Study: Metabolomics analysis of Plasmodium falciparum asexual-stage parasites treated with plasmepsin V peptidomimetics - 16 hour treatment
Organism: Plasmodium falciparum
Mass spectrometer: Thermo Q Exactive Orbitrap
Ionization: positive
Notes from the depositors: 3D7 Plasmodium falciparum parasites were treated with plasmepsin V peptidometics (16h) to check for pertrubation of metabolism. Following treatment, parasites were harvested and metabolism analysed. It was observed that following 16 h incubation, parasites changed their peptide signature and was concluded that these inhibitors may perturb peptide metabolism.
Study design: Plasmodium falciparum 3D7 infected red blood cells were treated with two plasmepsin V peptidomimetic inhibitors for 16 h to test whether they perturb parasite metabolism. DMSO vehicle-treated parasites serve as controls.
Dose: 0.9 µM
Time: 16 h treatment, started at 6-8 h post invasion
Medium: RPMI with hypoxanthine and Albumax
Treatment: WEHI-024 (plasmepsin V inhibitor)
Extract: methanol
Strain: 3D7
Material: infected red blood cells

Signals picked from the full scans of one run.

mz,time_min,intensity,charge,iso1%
227.130,16.53,4.0e4,-,-
303.047,16.53,3.8e4,-,-
514.700,16.53,3.3e4,-,-
612.676,16.55,8.8e4,-,-
738.656,16.55,7.8e4,-,-
538.744,16.55,7.3e4,-,-
576.700,16.55,6.3e4,1,35
440.787,16.55,4.3e4,-,-
205.082,16.55,3.8e4,-,-
584.089,16.56,1.7e5,1,19
605.018,16.58,7.1e4,-,-
678.655,16.58,5.2e4,-,-
329.096,16.58,3.5e4,-,-
676.657,16.59,7.8e4,-,-
540.743,16.59,3.6e4,-,-
680.926,16.59,3.4e4,-,-
640.698,16.61,8.0e4,-,-
405.009,16.61,5.5e4,-,-
642.973,16.61,4.4e4,-,-
740.653,16.63,4.8e4,-,-
682.631,16.63,4.3e4,-,-
745.616,16.63,4.0e4,-,-
414.291,16.66,3.8e4,-,-
227.152,16.68,5.4e4,-,-
340.178,16.69,6.6e4,-,-
453.220,16.69,3.8e4,-,-
340.718,16.73,3.8e4,-,-
398.324,16.74,5.7e4,-,-
280.187,16.78,9.1e4,-,-
158.154,16.78,4.0e4,-,-
183.102,16.78,3.3e4,-,-
342.265,16.79,4.7e4,-,-
88.076,16.79,3.7e4,-,-
132.102,16.79,3.6e4,-,-
123.055,16.79,3.4e4,-,-
372.544,16.82,2.0e5,2,28
340.302,16.82,9.0e4,2,46
227.199,16.82,5.4e4,-,-
279.686,16.84,2.1e5,-,-
302.565,16.84,8.4e4,-,-
251.164,16.84,7.5e4,-,-
453.410,16.84,6.2e4,-,-
337.171,16.84,5.8e4,-,-
177.091,16.84,4.9e4,-,-
272.233,16.84,3.7e4,-,-
744.082,16.86,1.2e5,-,-
682.518,16.86,4.5e4,-,-
299.712,16.86,4.0e4,-,-
430.125,16.87,8.1e4,2,59
261.037,16.89,6.0e4,-,-
226.128,16.89,3.5e4,-,-
336.949,16.91,5.7e4,-,-
498.401,16.91,4.9e4,-,-
212.116,16.91,4.3e4,1,19
622.725,16.91,4.3e4,-,-
199.101,16.92,7.6e4,1,22
484.275,16.92,5.3e4,-,-
247.166,16.92,4.5e4,-,-
312.217,16.92,4.2e4,-,-
130.966,16.92,4.0e4,-,-
278.063,16.94,6.1e4,-,-
340.203,16.94,5.7e4,-,-
383.216,16.94,4.1e4,-,-
340.718,16.94,3.3e4,-,-
298.993,16.96,7.9e4,-,-
227.151,16.96,4.8e4,-,-
398.324,16.96,4.7e4,-,-
427.094,16.96,4.2e4,-,-
183.065,16.96,3.7e4,-,-
194.033,16.96,3.5e4,-,-
815.696,16.96,3.3e4,-,-
351.250,16.97,4.3e4,-,-
163.075,16.97,3.9e4,-,-
257.151,16.97,3.5e4,-,-
231.185,17.01,3.5e4,-,-
160.901,17.04,1.5e5,-,-
216.868,17.04,6.4e4,-,-
462.349,17.04,6.4e4,-,-
203.053,17.04,4.5e4,-,-
374.155,17.06,5.7e4,-,-
265.886,17.09,4.1e4,-,-
310.829,17.11,8.3e4,-,-
340.190,17.11,7.4e4,-,-
340.340,17.11,5.3e4,-,-
453.237,17.11,4.2e4,-,-
227.138,17.11,4.2e4,-,-
227.218,17.11,3.9e4,-,-
250.843,17.11,3.6e4,-,-
176.894,17.12,5.1e4,-,-
698.541,17.12,3.6e4,-,-
194.877,17.14,5.1e4,-,-
298.813,17.16,4.6e4,-,-
302.898,17.17,4.3e4,-,-
94.930,17.19,2.3e5,-,-
177.050,17.21,2.7e5,-,-
229.181,17.21,9.5e4,-,-
340.178,17.21,6.0e4,-,-
234.833,17.21,5.0e4,-,-
340.717,17.21,3.8e4,-,-
134.045,17.22,9.2e4,-,-
215.006,17.26,2.0e5,-,-
276.083,17.26,3.3e4,-,-
243.644,17.27,4.7e4,-,-
194.033,17.29,5.2e4,-,-
400.243,17.29,5.0e4,-,-
221.042,17.29,4.3e4,-,-
415.992,17.31,7.7e4,-,-
1070.318,17.31,7.3e4,1,65
764.977,17.31,3.4e4,-,-
378.036,17.32,2.5e5,1,13
787.045,17.32,9.4e4,-,-
212.074,17.32,5.4e4,-,-
728.028,17.32,4.8e4,-,-
362.062,17.32,3.9e4,-,-
824.998,17.34,4.1e4,-,-
711.050,17.36,9.6e4,1,33
333.146,17.36,6.2e4,-,-
729.023,17.36,5.4e4,-,-
689.069,17.37,2.0e5,1,33
484.276,17.37,1.2e5,1,22
174.087,17.37,4.8e4,-,-
846.980,17.37,4.5e4,-,-
308.584,17.37,4.1e4,-,-
431.131,17.37,3.6e4,-,-
163.075,17.37,3.6e4,-,-
727.025,17.39,1.7e5,-,-
908.261,17.39,4.8e4,-,-
204.006,17.39,4.2e4,-,-
326.057,17.39,3.4e4,-,-
635.140,17.40,2.2e5,-,-
673.096,17.40,1.0e5,1,29
484.116,17.40,7.8e4,-,-
771.069,17.40,4.0e4,-,-
809.025,17.40,3.5e4,-,-
347.050,17.42,4.1e4,-,-
749.085,17.42,3.5e4,-,-
215.094,17.42,3.3e4,-,-
347.167,17.44,1.8e5,1,21
227.199,17.44,5.3e4,-,-
212.116,17.44,4.1e4,-,-
472.377,17.45,6.8e4,-,-
636.142,17.45,5.0e4,-,-
177.091,17.45,4.5e4,-,-
348.044,17.45,3.9e4,-,-
209.069,17.47,1.4e5,-,-
243.074,17.47,7.0e4,-,-
383.217,17.47,4.3e4,-,-
430.627,17.47,4.2e4,-,-
469.124,17.47,3.4e4,-,-
340.422,17.47,3.4e4,-,-
224.956,17.50,1.2e5,-,-
398.324,17.50,4.5e4,-,-
357.117,17.50,3.3e4,-,-
238.038,17.52,4.0e4,-,-
187.000,17.54,1.8e5,-,-
205.118,17.54,1.0e5,-,-
262.912,17.55,7.0e4,-,-
319.160,17.57,1.2e5,-,-
294.855,17.57,4.9e4,-,-
204.027,17.57,4.9e4,-,-
294.206,17.57,3.8e4,-,-
246.938,17.57,3.6e4,-,-
208.982,17.59,4.9e4,-,-
508.002,17.60,8.5e4,-,-
130.966,17.60,4.2e4,-,-
327.008,17.64,4.9e4,-,-
263.088,17.64,3.7e4,-,-
196.878,17.65,8.5e4,-,-
454.848,17.65,3.3e4,-,-
340.302,17.67,7.7e4,-,-
340.327,17.70,6.8e4,-,-
340.179,17.70,5.5e4,-,-
453.448,17.70,3.5e4,-,-
212.128,17.70,3.5e4,-,-
453.220,17.70,3.3e4,-,-
349.766,17.72,6.8e4,-,-
262.139,17.74,1.1e5,-,-
287.027,17.74,5.2e4,-,-
545.957,17.75,3.5e4,-,-
249.071,17.77,7.2e4,-,-
244.202,17.77,4.3e4,-,-
212.079,17.77,3.8e4,-,-
212.074,17.80,4.6e4,-,-
462.193,17.82,4.2e4,-,-
158.922,17.84,8.9e4,-,-
227.152,17.84,4.7e4,-,-
453.395,17.86,4.0e4,-,-
340.717,17.86,3.8e4,-,-
178.903,17.86,3.8e4,-,-
227.213,17.87,4.7e4,-,-
212.129,17.87,4.4e4,-,-
340.831,17.87,4.1e4,-,-
342.265,17.87,4.0e4,-,-
227.130,17.87,3.7e4,-,-
212.055,17.87,3.4e4,-,-
340.190,17.89,6.9e4,-,-
144.927,17.91,6.0e4,-,-
290.145,17.91,5.7e4,-,-
302.565,17.92,5.0e4,-,-
180.904,17.92,5.0e4,-,-
100.112,17.94,1.0e5,-,-
175.119,17.94,4.0e4,-,-
213.178,17.96,3.7e4,-,-
151.032,17.97,4.1e4,-,-
340.315,17.99,5.1e4,-,-
142.948,18.01,5.4e4,-,-
276.196,18.02,7.9e4,-,-
340.327,18.02,5.3e4,-,-
462.349,18.02,4.1e4,2,58
342.265,18.04,5.2e4,-,-
162.076,18.11,4.5e4,-,-
218.984,18.11,3.8e4,-,-
150.026,18.12,5.4e4,-,-
340.191,18.14,7.2e4,2,39
185.117,18.14,3.6e4,-,-
330.073,18.16,6.9e4,-,-
250.188,18.16,5.3e4,-,-
150.979,18.17,4.3e4,-,-
228.927,18.17,3.7e4,-,-
168.990,18.19,1.4e5,-,-
190.971,18.19,8.2e4,-,-
186.016,18.19,5.7e4,-,-
198.943,18.19,3.7e4,-,-
206.945,18.19,3.7e4,-,-
212.061,18.19,3.5e4,-,-
340.180,18.21,5.6e4,-,-
128.070,18.22,3.5e4,-,-
120.966,18.24,4.7e4,-,-
210.149,18.24,3.3e4,-,-
174.886,18.26,5.0e4,-,-
227.151,18.26,4.6e4,-,-
188.115,18.29,1.0e5,2,28
375.224,18.31,4.1e4,-,-
257.152,18.33,5.3e4,-,-
340.717,18.34,3.9e4,-,-
435.330,18.36,3.3e4,-,-
251.164,18.38,7.6e4,-,-
239.139,18.38,4.4e4,-,-
340.180,18.39,6.6e4,-,-
497.337,18.39,4.9e4,-,-
272.233,18.39,4.3e4,-,-
227.132,18.39,3.7e4,-,-
212.122,18.39,3.3e4,-,-
340.327,18.41,8.7e4,-,-
453.410,18.41,6.4e4,-,-
453.448,18.41,5.2e4,-,-
227.212,18.41,4.9e4,-,-
498.401,18.41,4.5e4,-,-
193.143,18.41,3.6e4,-,-
163.075,18.41,3.6e4,-,-
277.179,18.41,3.3e4,-,-
212.112,18.43,4.4e4,-,-
292.982,18.46,6.2e4,-,-
379.061,18.46,4.2e4,-,-
193.988,18.46,3.9e4,-,-
412.795,18.46,3.8e4,-,-
400.040,18.48,6.8e4,-,-
227.199,18.48,5.5e4,-,-
431.987,18.48,3.9e4,-,-
453.238,18.48,3.9e4,-,-
212.062,18.48,3.8e4,-,-
227.138,18.48,3.3e4,-,-
310.008,18.49,2.7e5,-,-
330.938,18.49,7.8e4,-,-
314.964,18.49,7.8e4,-,-
104.070,18.51,6.2e4,-,-
218.110,18.51,5.9e4,-,-
498.005,18.51,3.8e4,-,-
226.180,18.53,4.6e4,-,-
749.094,18.53,4.4e4,-,-
711.143,18.54,7.9e4,-,-
733.125,18.54,6.0e4,-,-
606.083,18.54,4.7e4,-,-
394.031,18.56,2.5e5,1,15
513.979,18.56,8.9e4,-,-
416.012,18.56,8.8e4,-,-
212.074,18.56,6.2e4,-,-
453.429,18.56,3.9e4,-,-
212.123,18.56,3.7e4,-,-
176.961,18.58,1.2e5,-,-
212.056,18.58,6.9e4,-,-
227.131,18.58,6.0e4,-,-
212.128,18.58,5.4e4,-,-
340.680,18.58,4.7e4,-,-
293.098,18.58,4.5e4,-,-
529.950,18.58,4.3e4,-,-
148.060,18.61,4.5e4,-,-
133.027,18.63,4.2e4,-,-
212.116,18.63,3.7e4,-,-
165.054,18.66,4.9e4,-,-
248.021,18.66,4.4e4,-,-
453.256,18.66,3.5e4,-,-
137.983,18.67,5.6e4,-,-
257.932,18.67,3.6e4,-,-
278.861,18.69,5.8e4,-,-
218.974,18.69,4.8e4,-,-
174.886,18.69,4.2e4,-,-
153.957,18.69,3.5e4,-,-
236.985,18.69,3.3e4,-,-
326.280,18.72,4.1e4,-,-
249.206,18.72,3.3e4,-,-
167.034,18.74,1.2e5,-,-
285.742,18.74,5.5e4,-,-
177.091,18.74,4.5e4,-,-
142.938,18.76,8.9e4,-,-
173.081,18.76,5.7e4,-,-
194.084,18.76,5.0e4,-,-
132.102,18.78,4.1e4,-,-
158.912,18.81,7.3e4,-,-
207.155,18.81,4.4e4,-,-
453.410,18.83,6.4e4,-,-
340.293,18.83,5.6e4,-,-
180.894,18.84,4.1e4,-,-
340.338,18.86,6.8e4,-,-
227.138,18.86,6.1e4,-,-
227.219,18.86,4.9e4,-,-
453.465,18.86,3.8e4,-,-
212.134,18.86,3.4e4,-,-
462.349,18.93,3.9e4,-,-
130.966,18.93,3.9e4,-,-
340.190,18.98,1.1e5,2,38
453.238,18.98,6.7e4,-,-
212.062,18.98,5.3e4,-,-
212.134,18.98,4.7e4,-,-
302.565,18.98,4.4e4,3,85
446.084,18.98,4.0e4,-,-
340.841,18.98,3.7e4,-,-
424.102,18.99,1.9e5,1,17
330.073,18.99,6.9e4,-,-
453.395,18.99,4.9e4,-,-
199.169,18.99,4.5e4,-,-
113.334,18.99,3.6e4,-,-
268.104,19.01,7.9e4,-,-
163.075,19.01,3.4e4,-,-
227.199,19.03,5.6e4,-,-
198.943,19.03,4.3e4,-,-
344.048,19.03,3.9e4,-,-
328.074,19.04,5.2e4,-,-
617.177,19.08,3.6e4,-,-
346.047,19.08,3.4e4,-,-
306.093,19.09,9.0e4,-,-
453.220,19.16,7.5e4,-,-
227.213,19.16,6.1e4,-,-
212.056,19.16,5.2e4,-,-
340.681,19.16,4.8e4,-,-
340.829,19.16,4.4e4,-,-
340.717,19.16,4.1e4,-,-
340.191,19.20,4.3e4,-,-
177.091,19.20,4.1e4,-,-
453.277,19.21,7.5e4,-,-
212.074,19.21,4.5e4,-,-
97.991,19.23,9.9e4,-,-
340.203,19.23,5.9e4,2,47
212.128,19.23,4.2e4,-,-
306.075,19.23,3.7e4,-,-
227.129,19.23,3.4e4,-,-
453.257,19.23,3.4e4,-,-
497.336,19.26,3.6e4,-,-
247.166,19.30,3.9e4,-,-
227.151,19.35,4.9e4,-,-
332.257,19.35,3.6e4,-,-
97.991,19.36,8.4e4,-,-
453.395,19.36,3.9e4,-,-
158.922,19.36,3.4e4,-,-
340.326,19.38,6.7e4,-,-
430.125,19.43,3.3e4,-,-
221.117,19.46,3.9e4,-,-
340.692,19.46,3.5e4,-,-
213.177,19.48,4.8e4,-,-
144.927,19.48,3.8e4,-,-
239.127,19.53,6.3e4,-,-
151.096,19.53,5.3e4,-,-
120.966,19.53,4.5e4,-,-
235.118,19.55,8.5e4,-,-
340.315,19.55,6.6e4,2,40
148.039,19.55,5.4e4,-,-
158.154,19.55,4.2e4,-,-
453.429,19.55,4.1e4,-,-
163.075,19.55,3.6e4,-,-
223.096,19.56,1.5e5,-,-
340.293,19.56,5.4e4,-,-
340.302,19.58,1.0e5,-,-
351.250,19.58,5.5e4,-,-
166.050,19.60,2.4e5,-,-
340.203,19.60,6.6e4,-,-
392.286,19.60,6.3e4,-,-
227.213,19.60,4.9e4,-,-
340.831,19.60,4.2e4,-,-
212.116,19.62,3.7e4,-,-
97.991,19.63,1.3e5,-,-
453.409,19.63,7.2e4,-,-
342.265,19.63,5.3e4,-,-
195.065,19.63,4.9e4,-,-
277.730,19.63,3.7e4,-,-
462.850,19.65,3.4e4,-,-
393.311,19.68,4.0e4,-,-
137.984,19.70,4.2e4,-,-
300.203,19.72,8.7e4,-,-
175.119,19.72,4.2e4,-,-
132.121,19.78,1.7e5,-,-
